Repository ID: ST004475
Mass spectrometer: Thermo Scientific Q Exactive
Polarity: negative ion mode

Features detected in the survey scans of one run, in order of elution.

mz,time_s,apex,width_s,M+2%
159.939,313,7.8e4,59,-
185.158,313,7.5e4,9,-
104.035,313,3.9e4,18,-
205.051,313,2.9e4,23,-
247.948,314,4.6e4,7,-
133.014,314,4.0e4,26,-
183.069,314,3.6e4,20,-
120.057,314,3.2e4,23,-
76.039,314,3.1e4,16,-
416.142,314,3.0e4,16,-
207.058,314,2.7e4,25,-
83.001,314,6.9e4,9,-
83.050,314,5.8e4,7,-
123.858,314,4.3e4,26,-
120.987,314,3.8e4,40,-
221.067,315,1.4e5,11,-
83.001,315,6.4e4,23,-
123.858,315,4.0e4,8,-
84.022,315,4.0e4,22,-
91.031,315,4.5e4,4,-
123.045,315,2.8e4,25,-
147.030,316,7.8e4,27,-
134.036,316,3.4e4,26,-
84.028,316,1.6e5,39,-
253.217,316,2.7e4,20,-
140.963,317,2.7e5,5,-
114.936,317,2.3e5,12,-
305.023,317,1.4e5,43,-
173.956,317,1.1e5,64,-
217.108,317,6.9e4,10,-
125.018,317,4.0e4,10,-
248.197,317,3.7e4,4,-
103.004,318,2.8e5,26,-
171.958,318,2.4e5,66,-
159.869,318,6.3e4,63,-
157.871,319,8.6e4,44,-
83.049,319,6.6e4,10,-
123.946,319,4.0e4,19,-
121.072,319,3.8e4,40,-
185.082,319,1.9e5,39,-
